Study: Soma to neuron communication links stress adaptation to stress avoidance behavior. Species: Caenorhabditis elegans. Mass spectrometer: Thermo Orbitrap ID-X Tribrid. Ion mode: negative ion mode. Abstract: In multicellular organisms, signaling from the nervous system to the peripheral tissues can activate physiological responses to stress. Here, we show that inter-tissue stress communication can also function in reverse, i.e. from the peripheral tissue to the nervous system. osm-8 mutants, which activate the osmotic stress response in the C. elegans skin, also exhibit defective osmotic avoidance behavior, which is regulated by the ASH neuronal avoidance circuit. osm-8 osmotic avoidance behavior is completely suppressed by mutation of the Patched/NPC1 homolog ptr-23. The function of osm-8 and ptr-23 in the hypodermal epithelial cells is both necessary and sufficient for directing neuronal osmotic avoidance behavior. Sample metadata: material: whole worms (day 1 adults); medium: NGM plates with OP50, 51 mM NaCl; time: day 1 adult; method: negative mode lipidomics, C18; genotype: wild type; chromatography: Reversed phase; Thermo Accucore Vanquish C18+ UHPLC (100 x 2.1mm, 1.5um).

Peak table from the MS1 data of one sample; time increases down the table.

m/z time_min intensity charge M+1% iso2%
819.6587 15.76 2.4e5 1 51 -
791.5550 15.76 1.1e5 - - -
800.3600 15.76 7.1e4 - - -
1482.1230 15.76 6.9e4 - - -
718.5384 15.78 4.7e5 1 53 -
656.5837 15.78 4.2e5 1 40 -
776.5583 15.78 1.9e5 1 49 -
385.1500 15.78 6.4e4 - - -
258.1062 15.78 5.2e4 - - -
630.5229 15.81 2.6e5 1 48 34
778.5750 15.81 1.4e5 - - -
419.2646 15.81 9.6e4 - - -
531.3172 15.81 8.7e4 - - -
346.1585 15.81 7.8e4 - - -
529.3014 15.81 7.7e4 - - -
467.3736 15.81 6.0e4 - - -
485.2752 15.81 6.0e4 - - -
427.3424 15.81 5.6e4 - - -
416.0216 15.81 5.5e4 - - -
826.5567 15.83 4.3e5 1 40 -
1490.1150 15.83 3.8e5 1 89 42
1461.1086 15.83 2.7e5 - - -
1444.1111 15.83 1.8e5 1 73 -
688.5277 15.83 1.8e5 - - -
489.2698 15.83 1.5e5 - - -
754.5293 15.83 1.5e5 1 62 -
708.5386 15.83 9.9e4 - - -
429.1762 15.83 7.7e4 - - -
1483.1292 15.83 7.3e4 - - -
591.3382 15.83 6.7e4 - - -
545.2964 15.83 6.5e4 - - -
531.2443 15.83 6.1e4 - - -
395.3162 15.83 5.7e4 - - -
358.1947 15.83 5.6e4 - - -
257.2395 15.83 5.4e4 - - -
796.5461 15.86 2.1e5 1 44 -
1498.1209 15.86 1.8e5 1 98 -
319.1760 15.86 1.3e5 - - -
475.2180 15.86 1.1e5 - - -
491.2857 15.86 6.7e4 - - -
274.1011 15.86 5.5e4 - - -
455.3736 15.86 5.0e4 - - -
573.3277 15.86 4.9e4 - - -
309.1342 15.86 4.7e4 - - -
834.5624 15.88 2.4e5 1 50 -
798.6000 15.88 1.2e5 - - -
849.6688 15.91 2.4e5 1 47 -
657.5286 15.91 1.9e5 - - -
535.3121 15.91 6.6e4 - - -
345.1187 15.91 6.3e4 - - -
499.2544 15.91 5.9e4 - - -
485.3116 15.91 5.8e4 - - -
409.4046 15.91 5.5e4 - - -
559.2757 15.91 5.1e4 - - -
689.5669 15.93 2.1e5 1 45 -
817.6427 15.93 1.8e5 1 43 -
1487.1887 15.93 1.6e5 1 86 47
818.6265 15.93 8.8e4 - - -
954.6401 15.93 8.6e4 - - -
748.6090 15.93 7.6e4 - - -
355.1394 15.93 6.8e4 - - -
353.1965 15.93 6.8e4 - - -
411.3111 15.93 6.0e4 - - -
300.1531 15.93 5.5e4 - - -
772.6300 15.96 1.5e5 - - -
316.1480 15.96 8.2e4 - - -
289.9925 15.96 7.1e4 - - -
476.2577 15.96 6.1e4 - - -
681.6030 15.98 4.3e5 1 44 -
835.6361 15.98 1.1e5 - - -
802.5955 15.98 1.1e5 - - -
662.5490 15.98 1.0e5 - - -
807.6145 15.98 9.8e4 - - -
910.6524 15.98 7.9e4 - - -
680.5099 15.98 7.5e4 - - -
301.0927 15.98 6.3e4 - - -
346.1585 15.98 5.4e4 - - -
471.2959 15.98 5.1e4 - - -
275.1134 16.01 1.5e5 - - -
273.1341 16.03 4.2e5 - - -
794.5693 16.03 4.1e5 1 49 21
893.6953 16.06 3.2e5 1 57 -
620.5617 16.06 2.5e5 - - -
395.1918 16.06 7.4e4 - - -
521.2599 16.06 6.4e4 - - -
716.6008 16.08 2.2e5 - - -
757.6205 16.08 2.0e5 - - -
725.5930 16.08 1.4e5 - - -
683.5575 16.08 1.4e5 - - -
463.2180 16.08 1.2e5 - - -
563.2703 16.08 7.0e4 - - -
465.2337 16.08 6.7e4 - - -
389.2904 16.08 6.2e4 - - -
443.3010 16.08 6.0e4 - - -
509.2599 16.08 5.9e4 - - -
507.2807 16.08 5.8e4 - - -
543.2806 16.08 5.6e4 - - -
415.1604 16.08 5.1e4 - - -
906.6654 16.11 4.0e5 1 53 -
830.6272 16.11 4.0e5 1 65 -
944.6113 16.11 2.8e5 1 72 -
930.6879 16.11 2.4e5 - - -
713.5937 16.11 2.1e5 - - -
703.5641 16.11 1.9e5 - - -
898.6221 16.11 1.8e5 - - -
789.6242 16.11 1.6e5 - - -
798.5625 16.11 1.5e5 1 44 -
1068.9002 16.11 1.3e5 - - -
958.6814 16.11 1.1e5 - - -
451.2180 16.11 8.5e4 - - -
575.3070 16.11 7.1e4 - - -
481.2286 16.11 5.5e4 - - -
565.2861 16.11 4.6e4 - - -
437.2387 16.11 4.6e4 - - -
325.3110 16.11 4.6e4 - - -
922.6527 16.14 3.1e5 1 56 -
814.5948 16.14 1.1e5 1 58 -
595.5414 16.14 8.1e4 - - -
585.3285 16.14 7.1e4 - - -
435.2595 16.14 6.4e4 - - -
466.3096 16.14 5.6e4 - - -
453.2339 16.14 5.6e4 - - -
1458.1220 16.14 5.5e4 - - -
551.2706 16.14 5.3e4 - - -
513.3064 16.14 5.3e4 - - -
827.5662 16.14 5.1e4 - - -
478.2372 16.14 4.9e4 - - -
639.5200 16.16 4.6e5 1 45 -
943.6706 16.16 2.0e5 1 57 -
505.2649 16.16 8.8e4 - - -
844.6072 16.16 8.0e4 - - -
431.2645 16.16 7.2e4 - - -
455.2645 16.16 7.1e4 - - -
295.1185 16.16 6.7e4 - - -
864.6431 16.16 6.5e4 - - -
390.1846 16.16 6.4e4 - - -
385.2954 16.16 6.1e4 - - -
290.1324 16.16 4.6e4 - - -
796.5464 16.19 2.9e5 1 54 -
537.4883 16.19 1.7e5 - - -
836.5771 16.19 1.6e5 - - -
367.2849 16.19 6.3e4 - - -
441.2853 16.19 5.8e4 - - -
529.3014 16.19 5.5e4 - - -
677.4911 16.21 3.4e5 - - -
687.5196 16.21 3.2e5 - - -
763.5507 16.21 2.9e5 - - -
653.5263 16.21 2.3e5 - - -
684.5201 16.21 1.7e5 - - -
898.6525 16.21 1.5e5 - - -
726.6249 16.21 1.1e5 - - -
537.3462 16.21 8.9e4 - - -
654.4945 16.21 8.7e4 - - -
925.7853 16.21 8.6e4 - - -
463.3276 16.21 6.3e4 - - -
340.2934 16.21 5.9e4 - - -
589.3229 16.21 5.1e4 - - -
469.2440 16.21 4.9e4 - - -
349.1864 16.21 4.6e4 - - -
782.5692 16.24 3.7e5 1 47 -
325.1654 16.24 1.3e5 - - -
335.1709 16.24 8.0e4 - - -
397.2954 16.24 5.8e4 - - -
529.2649 16.24 5.4e4 - - -
427.2695 16.24 5.3e4 - - -
448.2265 16.24 4.9e4 - - -
469.3529 16.24 4.7e4 - - -
852.5724 16.26 2.7e5 1 46 -
822.5617 16.26 2.2e5 1 48 -
363.2020 16.26 1.3e5 - - -
519.3169 16.26 5.2e4 - - -
254.2204 16.26 5.1e4 - - -
402.2209 16.26 5.0e4 - - -
274.1011 16.26 4.7e4 - - -
379.1969 16.29 1.2e5 - - -
339.2537 16.29 5.5e4 - - -
680.5828 16.31 2.0e5 - - -
975.6982 16.31 1.4e5 - - -
417.1762 16.31 1.0e5 - - -
620.5617 16.31 8.6e4 - - -
505.2286 16.31 6.0e4 - - -
473.2023 16.31 5.6e4 - - -
507.2442 16.31 4.9e4 - - -
766.5746 16.34 3.0e5 1 49 -
435.2231 16.34 1.7e5 - - -
311.1862 16.34 1.3e5 - - -
842.6260 16.34 9.3e4 - - -
645.5578 16.34 7.8e4 - - -
441.2490 16.34 6.3e4 - - -
367.2486 16.34 5.9e4 - - -
411.2019 16.34 5.8e4 - - -
559.3484 16.34 5.3e4 - - -
434.2109 16.34 4.7e4 - - -
395.3161 16.34 4.7e4 - - -
1486.1576 16.36 3.5e5 1 90 51
491.4077 16.36 3.4e5 - - -
415.1969 16.36 1.9e5 - - -
626.5722 16.36 1.7e5 - - -
805.5704 16.36 7.9e4 - - -
341.2693 16.36 7.6e4 - - -
